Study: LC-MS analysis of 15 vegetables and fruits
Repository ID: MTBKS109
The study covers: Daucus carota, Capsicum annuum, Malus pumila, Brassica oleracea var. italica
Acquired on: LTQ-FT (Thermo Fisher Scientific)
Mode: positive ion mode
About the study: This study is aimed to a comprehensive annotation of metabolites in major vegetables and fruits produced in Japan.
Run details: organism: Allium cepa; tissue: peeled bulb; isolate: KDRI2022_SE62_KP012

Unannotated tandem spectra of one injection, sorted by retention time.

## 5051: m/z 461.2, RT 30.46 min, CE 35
242.1, 100
412.8, 5
423.9, 5
443.2, 4

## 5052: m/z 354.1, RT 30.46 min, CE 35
176.9, 4
179.0, 4
210.0, 10
225.0, 8
226.9, 100
281.1, 10

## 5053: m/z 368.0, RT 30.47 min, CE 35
124.9, 5
136.8, 12
153.0, 21
153.9, 100
214.9, 26
234.9, 5
244.0, 3
268.0, 3
278.1, 8
286.0, 8
314.0, 20
322.0, 8
324.1, 4
327.4, 4
332.0, 38
349.4, 5
350.1, 62
350.9, 5

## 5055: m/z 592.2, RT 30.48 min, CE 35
175.1, 44
210.0, 4
212.9, 5
227.9, 7
230.1, 3
265.1, 6
296.9, 11
311.1, 9
312.1, 4
315.0, 31
328.0, 13
331.1, 10
337.0, 6
343.0, 20
353.1, 4
397.1, 14
400.2, 9
410.3, 4
418.2, 23
454.3, 13
455.4, 4
457.0, 4
472.1, 15
489.3, 7
494.1, 3
499.2, 6
500.2, 17
514.2, 4
517.2, 38
530.6, 9
535.3, 15
556.2, 13
557.1, 11
558.2, 4
574.3, 100
575.2, 7

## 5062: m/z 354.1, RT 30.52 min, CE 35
129.9, 4
176.9, 4
179.0, 4
209.8, 10
225.0, 8
226.1, 8
227.0, 100
281.0, 11

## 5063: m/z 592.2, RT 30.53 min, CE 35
175.0, 27
211.0, 5
213.0, 9
226.5, 5
252.4, 5
257.0, 3
268.3, 4
270.0, 5
309.0, 6
311.2, 5
312.9, 6
315.1, 23
328.0, 10
330.9, 13
338.4, 4
343.1, 20
379.7, 5
397.2, 10
411.9, 3
418.2, 17
454.2, 15
463.2, 7
472.1, 30
478.5, 3
489.3, 10
490.4, 5
494.2, 4
499.7, 5
500.4, 13
517.2, 54
532.4, 5
535.2, 5
550.2, 5
556.2, 5
574.4, 100
575.6, 7

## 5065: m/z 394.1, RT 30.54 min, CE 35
162.0, 4
229.8, 5
246.9, 5
248.0, 13
265.0, 100
319.1, 4

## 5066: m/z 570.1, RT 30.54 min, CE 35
338.0, 12
366.0, 100
441.0, 50
552.2, 7

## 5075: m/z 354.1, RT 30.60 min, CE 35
176.9, 7
207.8, 11
224.9, 100
279.0, 9

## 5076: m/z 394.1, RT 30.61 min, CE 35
230.0, 5
247.2, 3
248.0, 10
265.0, 100
376.2, 4

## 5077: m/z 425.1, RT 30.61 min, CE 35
130.0, 4
193.9, 5
211.0, 17
229.4, 4
230.1, 3
285.9, 3
296.0, 7
304.0, 6
305.1, 9
314.0, 14
332.1, 100
353.2, 22
371.0, 12
389.0, 6
406.9, 28

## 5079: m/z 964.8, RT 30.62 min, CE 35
487.2, 26
571.1, 39
571.8, 39
666.5, 100
773.0, 75
817.5, 66
835.2, 59
900.3, 87
916.3, 71
928.2, 73

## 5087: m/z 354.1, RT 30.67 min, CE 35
177.0, 7
207.8, 11
224.9, 100
279.0, 10

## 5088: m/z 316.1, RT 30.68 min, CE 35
121.8, 100
195.0, 39
273.2, 3
298.0, 6

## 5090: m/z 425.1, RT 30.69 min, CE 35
130.0, 4
194.0, 5
211.0, 20
214.1, 4
229.9, 8
295.9, 9
303.9, 7
305.1, 4
313.9, 16
322.1, 3
332.1, 100
341.0, 4
353.0, 19
371.1, 14
389.1, 5
406.3, 7
407.0, 32
416.1, 4

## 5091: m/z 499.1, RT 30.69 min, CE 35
247.2, 3
265.0, 4
289.2, 4
319.1, 4
337.1, 10
343.0, 5
354.9, 4
365.4, 4
372.8, 7
378.9, 4
409.1, 100
414.0, 4
415.1, 3
437.8, 4
445.0, 10
450.9, 3
462.9, 54
480.5, 11
481.5, 8
489.4, 3
490.0, 3

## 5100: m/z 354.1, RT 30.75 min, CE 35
129.9, 3
177.0, 7
207.8, 14
225.0, 100
279.0, 10
336.1, 5

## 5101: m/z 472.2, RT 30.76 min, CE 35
145.9, 34
236.0, 5
248.1, 3
292.1, 39
310.1, 100
311.2, 7
454.2, 4

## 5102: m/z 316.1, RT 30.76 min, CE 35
121.9, 100
195.1, 37
271.0, 4
273.3, 3
298.3, 8

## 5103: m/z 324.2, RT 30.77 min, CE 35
212.0, 4
268.1, 100

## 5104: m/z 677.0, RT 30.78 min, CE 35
197.3, 49
303.0, 15
315.8, 25
361.9, 26
393.1, 95
419.3, 37
444.6, 41
452.9, 26
496.1, 84
570.4, 18
586.2, 62
587.1, 72
601.6, 100
658.3, 20
658.9, 49

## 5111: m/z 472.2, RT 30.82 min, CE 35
145.9, 42
292.1, 42
310.1, 100
311.2, 4

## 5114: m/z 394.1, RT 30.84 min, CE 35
229.9, 3
248.1, 12
265.0, 100
319.0, 6
376.2, 5

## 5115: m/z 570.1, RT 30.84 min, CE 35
338.0, 8
365.9, 100
441.1, 54
552.1, 9

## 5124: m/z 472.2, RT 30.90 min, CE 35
146.0, 41
236.0, 5
292.1, 36
310.2, 100
311.2, 5
454.1, 4

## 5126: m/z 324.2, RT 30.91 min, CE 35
268.1, 100

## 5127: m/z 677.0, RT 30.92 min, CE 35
247.1, 22
327.9, 31
412.1, 14
419.0, 45
469.3, 45
472.9, 16
488.2, 16
514.9, 83
522.1, 30
526.4, 37
539.1, 25
545.8, 59
547.2, 25
557.4, 48
596.4, 14
617.1, 13
646.0, 63
648.4, 27
657.9, 52
659.0, 61
665.3, 100

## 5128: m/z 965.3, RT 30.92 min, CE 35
644.1, 4
657.5, 4
658.3, 7
713.4, 6
731.0, 7
741.2, 14
748.1, 7
759.0, 51
770.1, 4
776.3, 35
798.1, 14
807.2, 4
815.4, 6
816.2, 44
833.2, 39
850.2, 3
895.4, 3
903.3, 6
929.1, 8
930.2, 19
931.1, 24
947.2, 26
948.3, 100

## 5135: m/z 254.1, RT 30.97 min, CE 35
188.1, 4
206.0, 59
208.0, 3
218.0, 14
236.0, 100

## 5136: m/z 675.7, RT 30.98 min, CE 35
360.9, 40
373.2, 28
420.0, 36
437.1, 23
446.4, 28
474.4, 72
488.0, 19
514.3, 42
540.7, 42
547.3, 41
583.1, 100
587.6, 95
596.5, 32
620.9, 26
639.0, 86
656.9, 13
667.0, 28

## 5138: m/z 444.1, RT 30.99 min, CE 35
211.0, 6
251.0, 56
314.9, 100
369.0, 8
380.1, 48
426.3, 5

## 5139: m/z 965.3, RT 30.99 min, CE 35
498.0, 5
529.0, 6
543.0, 13
606.1, 7
623.1, 5
628.1, 4
658.3, 16
667.5, 8
675.1, 6
701.5, 6
713.2, 4
720.4, 4
731.1, 18
734.2, 5
741.1, 12
742.0, 5
743.3, 6
748.3, 7
758.9, 50
759.6, 14
771.1, 7
776.2, 34
798.2, 26
815.0, 7
816.2, 69
833.2, 45
834.7, 6
843.2, 5
899.7, 8
912.3, 6
913.3, 10
930.3, 29
931.3, 25
946.6, 5
947.3, 73
948.3, 100

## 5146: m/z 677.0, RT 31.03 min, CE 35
303.3, 12
328.1, 10
365.1, 14
446.4, 31
448.2, 27
488.6, 12
491.3, 11
497.0, 35
515.1, 38
528.3, 26
529.2, 26
547.1, 29
569.0, 8
579.0, 32
589.1, 10
602.2, 11
609.3, 67
610.1, 40
650.5, 100
655.6, 22
659.3, 26

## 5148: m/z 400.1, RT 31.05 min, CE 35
153.9, 26
156.9, 27
193.0, 9
196.9, 22
228.9, 65
292.0, 7
321.9, 8
346.1, 6
364.1, 6
368.1, 7
382.0, 100

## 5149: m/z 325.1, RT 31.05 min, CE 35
212.2, 3
268.1, 100
269.2, 22
288.9, 5

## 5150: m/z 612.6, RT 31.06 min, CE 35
198.6, 12
216.0, 19
244.4, 47
270.8, 16
276.7, 37
325.0, 11
345.3, 30
355.1, 13
357.1, 13
375.1, 40
389.0, 27
391.3, 27
393.3, 34
393.9, 23
399.3, 44
402.6, 22
416.9, 46
429.3, 15
432.2, 22
449.3, 16
453.2, 22
459.0, 31
477.7, 69
482.7, 100
483.6, 34
520.0, 33
522.4, 26
523.1, 31
532.1, 22
540.4, 48
546.3, 52
548.6, 33
566.2, 64
575.5, 23
590.4, 85
594.9, 74

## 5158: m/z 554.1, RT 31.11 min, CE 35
322.0, 6
332.0, 6
407.1, 6
425.1, 100
479.1, 17

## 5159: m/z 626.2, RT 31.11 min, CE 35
308.1, 4
319.1, 6
404.2, 3
405.2, 7
422.1, 11
456.2, 3
497.2, 100
551.1, 7
608.1, 4

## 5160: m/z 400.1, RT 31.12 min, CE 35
154.0, 20
156.9, 25
193.0, 6
197.0, 18
229.0, 69
291.9, 4
322.1, 6
346.0, 5
364.1, 4
368.2, 7
382.1, 100

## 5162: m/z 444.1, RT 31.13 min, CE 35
250.9, 40
315.0, 100
369.2, 5
380.1, 48
426.1, 6
